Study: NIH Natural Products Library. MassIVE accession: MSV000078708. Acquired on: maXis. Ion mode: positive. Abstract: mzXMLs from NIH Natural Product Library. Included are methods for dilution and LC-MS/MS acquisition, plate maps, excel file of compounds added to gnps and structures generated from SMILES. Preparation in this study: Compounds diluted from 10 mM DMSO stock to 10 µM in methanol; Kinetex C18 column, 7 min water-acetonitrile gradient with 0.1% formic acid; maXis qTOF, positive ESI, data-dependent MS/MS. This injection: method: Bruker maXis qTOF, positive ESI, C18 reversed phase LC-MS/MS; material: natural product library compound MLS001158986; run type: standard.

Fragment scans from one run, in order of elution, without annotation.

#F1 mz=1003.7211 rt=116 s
  Peak m/z  INTENSITY
   949.537         28
   944.004        100
   829.544         31
   812.715         41
   803.442         55
   752.658         27
   635.930         25
   628.813         38
   555.945         27
   435.891         41
   304.144         30
   193.849         39
   150.974         28
   132.988         35

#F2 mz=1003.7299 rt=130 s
  Peak m/z  INTENSITY
   945.002         31
   944.080         18
   943.981        100
   838.378         35
   820.843         24
   751.015         20
   656.037         27
   518.760         32
   502.690         25
   494.889         32
   443.880         33
   432.279         27
   382.090         38
   258.054         44

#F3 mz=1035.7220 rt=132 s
  Peak m/z  INTENSITY
   943.991        100
   921.988         25
   865.887         11
   861.430         10
   855.697         17
   809.591         13
   729.147         25
   688.650         26
   595.926         20
   412.799         17
   409.183         27
   329.240         11
   302.145         17

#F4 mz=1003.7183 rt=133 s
  Peak m/z  INTENSITY
   945.001         60
   944.040         34
   859.684         34
   793.627         30
   784.119         21
   772.641         27
   764.035         48
   756.687         32
   740.758         28
   661.702         23
   472.536         45
   446.198         27
   282.754        100
   185.139         18

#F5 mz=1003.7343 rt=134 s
  Peak m/z  INTENSITY
   945.958         42
   944.998         37
   944.002        100
   941.062         41
   861.021         36
   809.059         35
   790.015         46
   752.668         30
   680.718         36
   651.193         43
   633.719         38
   621.940         36
   344.926         48
   340.843         47

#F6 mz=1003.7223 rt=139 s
  Peak m/z  INTENSITY
   990.018         19
   944.974         18
   943.991        100
   827.984         32
   790.255         22
   746.771         18
   734.794         25
   714.654         18
   502.774         26
   494.047         24
   369.864         18
   354.262         22
   185.047         19
   137.156         26

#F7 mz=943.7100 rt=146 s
  Peak m/z  INTENSITY
   927.653         47
   902.004         47
   888.320         36
   799.863         77
   753.690         57
   744.674         49
   730.770         53
   642.779        100
   589.844         47
   588.781         91
   570.644         72
   489.903         62
   385.884         91
   249.900         81

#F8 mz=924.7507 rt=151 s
  Peak m/z  INTENSITY
   923.009         30
   922.007        100
   789.987         17
   678.968          4
   677.983          8
   565.956          7
   453.950          4

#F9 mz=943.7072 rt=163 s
  Peak m/z  INTENSITY
   929.490         11
   902.032         47
   848.695         58
   843.329         44
   775.032         73
   744.749         36
   732.627         67
   722.770         53
   682.989         78
   675.023         53
   656.928         73
   631.760         29
   432.933        100
   380.985         53

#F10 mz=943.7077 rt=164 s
  Peak m/z  INTENSITY
   866.079         71
   817.885        100
   778.049         47
   665.732         69
   492.456         60
   226.060         73

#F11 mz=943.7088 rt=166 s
  Peak m/z  INTENSITY
   788.969         70
   724.109         58
   714.894         67
   704.756         53
   696.075         50
   685.926        100
   685.806         95
   629.107         50
   627.845         67
   595.698         45
   580.892         35
   574.850         56
   505.277         36
   495.022         47

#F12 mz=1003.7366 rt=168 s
  Peak m/z  INTENSITY
   959.103         19
   945.995         42
   944.973         47
   943.962        100
   901.998         54
   768.685         22
   750.655         14
   628.758         21
   536.945         44
   527.848         33
   504.119          5
   306.920         60
   231.043         41
   133.975         44

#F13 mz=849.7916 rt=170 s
  Peak m/z  INTENSITY
   808.996         35
   808.283         11
   808.001        100
   807.950         28
   685.811         49
   653.821         34
   635.950         47
   627.810         24
   622.912         43
   535.087         32
   532.783         34
   320.926         34
   293.114          5
   175.986         39

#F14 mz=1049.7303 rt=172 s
  Peak m/z  INTENSITY
  1024.550         23
  1006.929         32
  1005.963         34
   981.183         27
   922.701         31
   862.229         26
   856.034         23
   770.645         36
   740.654         24
   724.258         33
   617.737         41
   533.923         44
   416.113         38
   129.049        100

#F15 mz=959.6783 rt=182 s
  Peak m/z  INTENSITY
   845.318         43
   700.767         74
   697.856         37
   646.802         41
   622.873         59
   546.724         46
   458.959         43
   442.933         41
   427.924         40
   395.051         41
   308.834         47
   225.061        100
   210.121         44
   107.961         40

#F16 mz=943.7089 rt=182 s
  Peak m/z  INTENSITY
   921.999         63
   902.003         47
   812.907        100
   808.730         78
   726.085         69
   706.892         35
   697.977         41
   695.729         74
   676.197         63
   579.972         69
   252.996         67
   237.188         51
   225.068         74
   107.967         39

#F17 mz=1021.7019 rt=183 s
  Peak m/z  INTENSITY
   944.981         23
   943.972        100
   759.629         29
   752.777         27
   724.949         25
   689.579         23
   543.170         37
   535.746         29
   521.733         31
   498.779         27
   403.322         31
   311.027         25
   209.066         29
   133.981         23

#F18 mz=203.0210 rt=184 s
  Peak m/z  INTENSITY
   161.056         37
   160.078         43
   158.059         32
   157.080         47
   143.064         33
   142.066         46
   132.080         38
   132.045         79
   118.062         56
   117.057         73
   115.059        100
   106.061         78
   104.047         35
   101.953         32

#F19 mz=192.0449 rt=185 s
  Peak m/z  INTENSITY
   185.047         46
   181.075         53
   164.037         43
   158.057         46
   150.090         63
   149.078         20
   146.055         56
   134.059        100
   131.978         46
   107.076         33

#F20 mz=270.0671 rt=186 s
  Peak m/z  INTENSITY
   210.112         28
   209.106         85
   207.078         35
   206.084         32
   199.070         28
   196.094         53
   195.091         71
   181.059         24
   178.077        100
   167.085         26
   161.020         26
   152.947         24
   127.883         24
    97.993         24

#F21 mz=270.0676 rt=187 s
  Peak m/z  INTENSITY
   211.074         39
   206.945         40
   196.086        100
   194.053         43
   186.953         48
   181.068         55
   179.082         56
   167.079         44
   153.072         40
   144.080         39
   137.019         50
   135.993         39
   132.085         40
   116.836         38

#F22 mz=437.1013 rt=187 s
  Peak m/z  INTENSITY
   414.016         74
   398.842         74
   367.983         93
   367.140         16
   357.992         44
   351.018         40
   313.193         51
   306.126         65
   302.868         58
   281.088         93
   201.936         65
   195.056         40
   165.092         65
   114.097        100

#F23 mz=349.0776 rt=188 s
  Peak m/z  INTENSITY
   288.860         93
   264.951         51
   241.022         42
   216.176        100
   212.908         45
   176.906         67
   149.097         73
   140.930         87
   138.966         62

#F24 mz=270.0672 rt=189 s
  Peak m/z  INTENSITY
   224.086         29
   221.111         28
   214.103         25
   209.093         39
   208.083         26
   196.084         28
   192.051         25
   181.100         26
   179.081         52
   178.080        100
   153.072         31
   134.939         25
   116.933         27
   116.067         32

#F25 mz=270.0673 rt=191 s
  Peak m/z  INTENSITY
   222.106         35
   207.089         39
   196.088         66
   195.086         49
   181.118         34
   181.061         51
   180.094         34
   179.083         76
   178.077        100
   176.012         35
   165.071         35
   158.074         34
   153.066         45
   132.051         41

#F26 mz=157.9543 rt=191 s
  Peak m/z  INTENSITY
   133.977        100
   100.930         49

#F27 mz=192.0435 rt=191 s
  Peak m/z  INTENSITY
   164.069         50
   151.099         53
   150.100        100
   148.083         60
   141.950         60
   139.027         66
   134.061         57
   123.966         51
   122.993         64
   117.034         64
   114.934         44
   108.077         50
   107.070         44
   106.061         56

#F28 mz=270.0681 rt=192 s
  Peak m/z  INTENSITY
   239.105         37
   224.081         25
   211.108         39
   210.074         25
   209.097         49
   207.075         41
   191.082         29
   180.091         38
   179.084        100
   178.077         52
   166.072         29
   165.063         31
   154.081         24
   145.092         25

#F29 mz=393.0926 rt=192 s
  Peak m/z  INTENSITY
   390.334         39
   375.203         58
   352.769         54
   313.697         46
   274.897         55
   272.918         28
   259.033         51
   220.180         65
   199.897         46
   196.998         32
   185.193         61
   177.817         41
   149.022        100
   129.058         43

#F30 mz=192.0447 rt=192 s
  Peak m/z  INTENSITY
   181.070         79
   173.072         37
   163.973         49
   163.011         32
   150.090         42
   149.079         34
   134.063        100
   132.078         38
   125.090         44
   122.059         32
   121.887         36
   117.049         34
   108.081         78
   106.060         53

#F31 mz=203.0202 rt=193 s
  Peak m/z  INTENSITY
   161.082         29
   160.075         42
   146.058         32
   142.063         49
   134.046         20
   133.053         20
   132.079         62
   132.044         82
   131.065         24
   130.061         29
   128.053         20
   118.065         61
   117.057         26
   115.057        100

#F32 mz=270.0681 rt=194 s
  Peak m/z  INTENSITY
   236.897         23
   213.114         22
   209.091         25
   208.082         26
   207.081         31
   196.092         31
   195.081         28
   194.086         22
   181.064         82
   179.085        100
   178.077         30
   173.877         26
   154.071         20
   153.070         31

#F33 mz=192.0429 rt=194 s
  Peak m/z  INTENSITY
   181.073         74
   164.068         57
   162.121         59
   150.089         54
   149.087         50
   134.059        100
   131.074         54
   123.101         47
   122.061         66
   119.074         72
   108.075         82
   107.076         59
   106.067         74
   102.958         51

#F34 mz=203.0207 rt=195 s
  Peak m/z  INTENSITY
   160.076         43
   158.060         19
   142.067         29
   140.051         32
   133.048         24
   132.080         91
   132.044        100
   130.067         74
   128.049         25
   118.064         23
   117.057         88
   116.050         27
   115.055         49
   103.054         19

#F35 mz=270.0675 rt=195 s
  Peak m/z  INTENSITY
   238.123         15
   222.081         34
   212.093         15
   209.099         16
   207.079         23
   196.088         24
   195.079         21
   194.066         14
   182.079         14
   181.065         23
   180.087         19
   179.085        100
   178.076         35
   166.082         26

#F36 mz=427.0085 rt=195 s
  Peak m/z  INTENSITY
   383.148         17
   284.124         10
   259.040         14
   231.061         35
   226.073         14
   225.962         10
   225.061        100
   223.006         13
   189.005         17
   161.005         14
   160.070         14
   146.831         14
   128.982         15
   106.038         20

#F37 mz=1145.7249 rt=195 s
  Peak m/z  INTENSITY
  1136.718          7
   967.813          9
   946.007          7
   936.689          8
   812.901          8
   643.682          8
   427.134          9
   243.072         24
   226.057          9
   225.062        100
   224.149          7
   222.107         10
   197.837          8
   139.025          7

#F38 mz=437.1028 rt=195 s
  Peak m/z  INTENSITY
   431.716         78
   368.140         84
   346.006        100
   339.998         94
   322.054         88
   311.168         86
   252.069         74
   245.982         90
   245.115         78
   242.025         94
   197.174         70
   132.040         74
   123.110         80
   105.032         90

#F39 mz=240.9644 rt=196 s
  Peak m/z  INTENSITY
   214.995         92
   198.022         47
   184.006        100
   168.865         51
   167.000         56
   154.912         47
   153.960         62
   143.074         51
   142.080         64
   135.868         62
   133.098         48
   132.044         59
   128.048         62
   115.973         60

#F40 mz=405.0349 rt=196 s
  Peak m/z  INTENSITY
   347.110         19
   303.021         22
   250.082         24
   233.080         22
   207.054         20
   203.081        100
   175.123         21
   175.083         21
   161.084         22
   160.073         41
   146.077         31
   142.073         18
   132.083         50
   132.044         19

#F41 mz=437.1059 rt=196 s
  Peak m/z  INTENSITY
   367.133        100
   356.041         92
   350.001         77
   340.049         58
   335.189         76
   333.032         74
   303.031         71
   257.952         74
   252.078         58
   240.084         62
   231.064         77
   216.853         56
   193.995         71
   165.061         65

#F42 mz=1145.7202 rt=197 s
  Peak m/z  INTENSITY
   943.990         13
   832.872         11
   804.028         13
   768.249         11
   698.867         14
   614.753         11
   550.967         14
   509.334         13
   427.134         15
   332.963         14
   242.046         15
   226.096         12
   226.066         14
   225.064        100

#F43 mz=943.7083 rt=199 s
  Peak m/z  INTENSITY
   921.982         58
   721.225        100
   707.718         58
   673.881         67
   632.917         81
   632.727         71
   631.746         67
   613.826         52
   565.024         54
   524.829         81
   517.818         85
   500.710         88
   458.797         60
   117.077         85

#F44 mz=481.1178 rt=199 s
  Peak m/z  INTENSITY
   471.291         94
   378.809         60
   326.901         62
   293.190         65
   259.838         67
   250.124        100
   224.832         79
   211.062        100
   181.925         90
   162.847         73
   159.092         63
   132.076         88
   130.035         90
   103.061         87

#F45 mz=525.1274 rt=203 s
  Peak m/z  INTENSITY
   488.983         66
   381.079         61
   380.842        100
   339.939         58
   320.826         53
   296.032         56
   271.165         55
   229.069         63
   216.929         65
   211.088         55
   202.925         55
   151.006         52
   133.986         76
   130.999         68

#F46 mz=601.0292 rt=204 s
  Peak m/z  INTENSITY
   334.898         21
   284.161         20
   270.149         22
   268.129        100
   262.824         20
   256.171         30
   239.129         25
   239.106         19
   226.099         20
   213.106         20
   211.108         22
   207.077         19
   179.091         26
   162.042         19

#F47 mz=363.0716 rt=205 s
  Peak m/z  INTENSITY
   346.251         14
   305.030         12
   261.136         15
   236.882         13
   187.086         23
   169.074         19
   159.090         28
   145.066         15
   144.080         18
   133.087         15
   132.080        100
   131.071         19
   130.066         29
   117.054         18

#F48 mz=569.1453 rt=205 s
  Peak m/z  INTENSITY
   512.942         40
   488.081         68
   479.061         83
   418.508         70
   406.852         81
   366.393         38
   364.837         47
   355.050         59
   316.371        100
   290.924         60
   270.157         79
   227.094         57
   226.953         72
   167.938         62

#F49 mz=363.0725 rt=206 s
  Peak m/z  INTENSITY
   333.832         32
   320.138         25
   234.861         28
   233.892         38
   212.859         52
   204.078         44
   187.090         37
   185.072         31
   159.090         45
   145.073         48
   133.075         34
   132.080        100
   130.069         30
   115.056         48

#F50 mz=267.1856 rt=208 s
  Peak m/z  INTENSITY
   252.148         48
   224.087         53
   214.098         80
   211.113         51
   205.074         48
   196.097         54
   196.073         75
   184.106         59
   181.067         91
   179.090        100
   178.072        100
   171.031         62
   156.980         51
   152.059         50

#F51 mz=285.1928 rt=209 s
  Peak m/z  INTENSITY
   283.011         39
   272.921         35
   261.068         33
   223.075         33
   221.090         35
   214.141         33
   210.100         41
   208.086         35
   199.087         36
   195.077        100
   194.123         54
   165.066         37
   152.063         33
   118.068         35

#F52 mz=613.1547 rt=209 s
  Peak m/z  INTENSITY
   578.027         93
   505.809         88
   504.909        100
   484.236         73
   456.914         76
   455.346         90
   392.882         85
   376.817         83
   348.234         88
   347.021         71
   315.932         95
   276.897         80
   201.092        100
   128.063         93

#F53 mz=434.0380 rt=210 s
  Peak m/z  INTENSITY
   367.142         65
   366.126        100
   309.059         44
   286.090         42
   284.054         37
   281.076         88
   243.939         37
   238.081         37
   236.964         34
   218.111         40
   195.083         39
   116.983         47
   109.864         38
    98.063         54

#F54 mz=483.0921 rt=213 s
  Peak m/z  INTENSITY
   481.254         42
   464.094         38
   363.014         40
   347.158         55
   328.792         46
   265.963         59
   258.928         49
   234.968         42
   214.870         45
   193.095         39
   177.046         57
   159.093         42
   142.061         35
   132.081        100

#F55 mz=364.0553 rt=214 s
  Peak m/z  INTENSITY
   205.096         16
   188.069         25
   146.058         15
   133.097         16
   132.082         81
   131.066         17
   130.065        100
   129.155         18
   118.066         17
   117.051         15
   115.056         21
   112.850         17
   107.088         16
   105.069         14

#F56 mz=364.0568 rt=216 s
  Peak m/z  INTENSITY
   259.972         11
   259.046          9
   179.046          9
   171.065         11
   170.063          9
   133.084          8
   132.081        100
   131.067         10
   130.087         11
   130.065         46
   117.057         10
   109.083         10
   105.071         18
   103.055         10

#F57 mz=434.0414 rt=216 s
  Peak m/z  INTENSITY
   366.130         87
   321.839         28
   310.083         33
   309.066         40
   295.070         30
   282.089         27
   281.081        100
   251.084         32
   240.078         26
   237.096         30
   170.984         25
   120.081         36
    99.067         51
    95.070         30

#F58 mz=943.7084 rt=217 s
  Peak m/z  INTENSITY
   694.684         70
   662.905         88
   658.935         54
   593.727         51
   585.766         53
   503.815         63
   498.495         54
   488.784         67
   462.967         58
   442.485        100
   432.875         46
   369.849         93
   274.907         75
   226.938         61

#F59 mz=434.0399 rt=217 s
  Peak m/z  INTENSITY
   366.135         40
   326.109         20
   320.894         27
   309.087         36
   282.085         27
   281.081        100
   239.061         20
   227.066         31
   223.072         23
   202.919         22
   181.129         21
   165.071         23
   156.948         21
    99.069         44

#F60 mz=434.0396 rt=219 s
  Peak m/z  INTENSITY
   378.170         22
   375.207         20
   367.197         20
   366.133         69
   310.094         21
   309.079         47
   308.088         38
   282.080         45
   281.084        100
   268.072         33
   189.040         20
   147.050         19
   100.065         19
    99.065         30

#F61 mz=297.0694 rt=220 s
  Peak m/z  INTENSITY
   254.082         32
   228.018         57
   217.040         35
   197.045         26
   184.793         65
   182.971         60
   178.070         27
   133.077         34
   132.124         53
   132.082        100
   130.065         76
   121.065         30
   115.054         36
   112.990         33

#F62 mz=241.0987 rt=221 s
  Peak m/z  INTENSITY
   224.149         61
   222.130         40
   210.120         37
   187.912         39
   182.092        100
   180.070         37
   166.062         36
   163.027         42
   156.083         48
   155.070         38
   132.085         33
   117.949         34
   101.947         41
    97.985         38

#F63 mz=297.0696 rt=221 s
  Peak m/z  INTENSITY
   254.924         13
   212.918         13
   162.971         12
   159.094         12
   155.009         15
   132.080        100
   131.085         13
   130.066         39
   121.063         32
   119.089         18
   117.060         15
   108.011         15
   105.073         13
   104.062         16

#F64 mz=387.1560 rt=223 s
  Peak m/z  INTENSITY
   378.867         16
   324.171         18
   323.211         15
   313.207         14
   289.188         24
   247.069         22
   244.965         14
   244.925         19
   206.128         19
   205.131        100
   180.979         18
   178.120         15
   132.081         14

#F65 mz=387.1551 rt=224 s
  Peak m/z  INTENSITY
   385.278         20
   281.036         11
   258.841         14
   252.154         12
   208.968         13
   205.130        100
   197.090         11
   196.144         16
   186.920         15
   179.125         12
   178.120         27
   177.931         14
   166.090         11
   158.903         12

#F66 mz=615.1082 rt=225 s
  Peak m/z  INTENSITY
   611.381         16
   444.999         17
   443.758         12
   404.033         21
   381.933         19
   346.161         17
   345.029         21
   320.131         19
   319.137        100
   251.008         25
   240.994         17
   235.902         17
   151.946         14
   120.979         13

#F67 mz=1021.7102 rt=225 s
  Peak m/z  INTENSITY
   945.016         38
   943.984        100
   793.732         37
   729.827         40
   729.424         56
   695.811         52
   577.835         40
   476.723         47
   463.039         44
   252.132         44
   217.078         50
   205.073         43
   128.954         39
   101.002         45

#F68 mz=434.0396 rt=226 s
  Peak m/z  INTENSITY
   367.138         35
   366.129         83
   310.081         13
   309.076         38
   283.098         10
   282.084         18
   281.078        100
   255.789          9
   255.133         10
   251.075         10
   239.068         11
   227.056         10
   122.918         10
    99.066         56

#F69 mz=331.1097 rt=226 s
  Peak m/z  INTENSITY
   329.204         81
   328.929         65
   313.203        100
   284.097         56
   278.273         56
   258.147         58
   135.972         49
   114.949         63
   103.865         93

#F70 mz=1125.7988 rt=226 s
  Peak m/z  INTENSITY
  1055.058         32
  1042.991         35
   895.749         31
   605.266         31
   582.975         31
   577.668         39
   498.801         30
   457.148         36
   437.267         30
   267.113         31
   205.130        100
   204.874         37
   179.123         44
   178.123         33

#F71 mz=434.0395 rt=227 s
  Peak m/z  INTENSITY
   367.138         20
   366.136         48
   310.078         17
   309.073         40
   308.090         23
   282.081         36
   281.079        100
   263.098         14
   253.082         23
   251.067         13
   240.074         18
   225.095         12
   195.085         11
    99.071         30

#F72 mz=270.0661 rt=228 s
  Peak m/z  INTENSITY
   238.114         49
   235.029         42
   224.086         40
   207.071         41
   197.090         46
   196.088         55
   190.944         27
   183.151         41
   179.085        100
   166.077         47
   165.071         42
   158.954         29
   153.075         42
   118.068         33

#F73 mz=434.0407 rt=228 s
  Peak m/z  INTENSITY
   367.136         15
   366.133         49
   310.071          8
   309.075         28
   308.090         23
   282.081         16
   281.080        100
   254.091         11
   253.086          9
   251.076         10
   239.069          8
   207.266          7
   100.070          7
    99.067         37

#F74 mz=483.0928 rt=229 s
  Peak m/z  INTENSITY
   368.793         26
   307.143         24
   250.134         27
   235.111         24
   187.087         69
   170.059         23
   160.092         31
   144.075         30
   136.077         27
   133.082         32
   132.082        100
   130.067         46
   121.062         71
   116.003         35

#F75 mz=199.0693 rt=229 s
  Peak m/z  INTENSITY
   184.112         39
   176.980         46
   174.972         51
   156.977         27
   148.956         44
   138.954        100

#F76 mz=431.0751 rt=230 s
  Peak m/z  INTENSITY
   396.845         10
   366.132        100
   309.071         25
   308.093         25
   282.075         12
   281.080         66
   281.040         10
   256.103         12
   256.012         11
   251.068         10
   240.081         10
   235.077          9
   213.101         14
    99.065         35

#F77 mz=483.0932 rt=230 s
  Peak m/z  INTENSITY
   341.990         34
   318.161         37
   264.909         31
   252.135         36
   250.145         40
   250.118         65
   246.141         32
   235.120         35
   187.084         70
   160.094         34
   159.090         75
   132.082         69
   130.062        100
   121.064         85

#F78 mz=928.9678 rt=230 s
  Peak m/z  INTENSITY
   619.925         19
   551.341         17
   533.822         19
   514.114         22
   500.193         22
   498.097         38
   497.093         42
   496.093        100
   493.924         26
   431.201         20
   406.161         24
   364.867         21
   186.020         25
   123.948         21

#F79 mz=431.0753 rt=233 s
  Peak m/z  INTENSITY
   366.132        100
   323.158          8
   309.077         23
   289.856          8
   281.080         49
   256.104         19
   253.083          9
   251.064          9
   242.101         14
   241.090         14
   214.104         12
   213.098         51
   105.075          8
    99.068         22

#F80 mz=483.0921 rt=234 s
  Peak m/z  INTENSITY
   318.160         21
   262.123         24
   246.960         21
   190.922         22
   187.084         61
   170.051         22
   159.089         60
   158.873         21
   156.086         24
   144.080         21
   133.084         22
   132.082        100
   130.061         39
   111.930         20

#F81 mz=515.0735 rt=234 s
  Peak m/z  INTENSITY
   431.212         57
   281.123         25
   272.080         17
   244.191         22
   213.103         37
   204.117         17
   173.075         17
   159.099         21
   157.073         22
   147.106         17
   132.106         19
   132.081        100
   130.065         37
   121.067         87

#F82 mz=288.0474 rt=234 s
  Peak m/z  INTENSITY
   256.962          4
   235.108         25
   217.096        100
   216.847         21
   210.113          4
   174.095         27
   162.923         28
   161.086         31
   160.077         30
   147.043          4
   144.080         29
   120.986         26
   118.081          9
   109.052         27

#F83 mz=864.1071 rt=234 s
  Peak m/z  INTENSITY
   640.792         10
   639.720         12
   494.991         10
   433.214         21
   432.206         49
   431.200        100
   431.059         11
   346.332          9
   321.186         10
   279.301         10
   268.700         11
   214.115          9
   213.109         13
   212.946         12

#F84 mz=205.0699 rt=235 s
  Peak m/z  INTENSITY
   175.095         67
   172.076        100
   160.076         94
   159.068         97
   158.055         68
   148.079        100
   132.078         98
   132.050         60
   130.967         58
   130.061         93
   122.098         94
   109.052         64
   107.072         89
   102.948         62

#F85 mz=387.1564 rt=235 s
  Peak m/z  INTENSITY
   206.133         10
   205.131        100
   178.120         35
   133.016          3
    99.997          3
    95.087          4

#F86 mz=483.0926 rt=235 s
  Peak m/z  INTENSITY
   311.108         15
   250.125         24
   237.105         15
   234.121         19
   217.099         19
   212.096         15
   188.091         23
   187.088         60
   170.054         16
   159.091         41
   132.081        100
   130.065         38
   121.069         26
   115.049         24

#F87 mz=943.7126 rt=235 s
  Peak m/z  INTENSITY
   843.746         31
   540.168         34
   493.911         30
   448.167         33
   433.219         29
   432.223         65
   431.198        100
   379.131         29
   375.840         25
   364.194         37
   334.698         29
   313.172         27
   268.100         41
   132.984         28

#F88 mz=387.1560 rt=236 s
  Peak m/z  INTENSITY
   305.162          4
   233.089          5
   212.093          4
   206.131         16
   205.129        100
   202.100          5
   179.119          4
   178.153          5
   178.120         47
   162.826          5
   149.136          5
   134.953          6
   113.144          4
   103.061          5

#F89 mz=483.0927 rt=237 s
  Peak m/z  INTENSITY
   262.121         20
   251.123         17
   250.116         34
   188.087         20
   187.088         60
   169.087         14
   159.091         58
   142.061         20
   133.088         14
   132.081        100
   130.062         46
   122.065         14
   121.062         37
   118.064         14

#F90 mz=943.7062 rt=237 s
  Peak m/z  INTENSITY
   708.024         29
   648.782         29
   632.621         34
   510.175         36
   465.188         27
   447.169         71
   432.214         54
   431.199        100
   401.988         29
   387.818         26
   329.861         25
   283.132         25
   215.112         27
   213.097         27

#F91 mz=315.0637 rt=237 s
  Peak m/z  INTENSITY
   308.089         68
   297.087         78
   275.072         92
   258.070         98
   238.127         66
   229.065         68
   222.044         61
   211.137         73
   204.035         75
   196.035         78
   187.113         71
   158.097         68
   146.075        100
   133.050         78
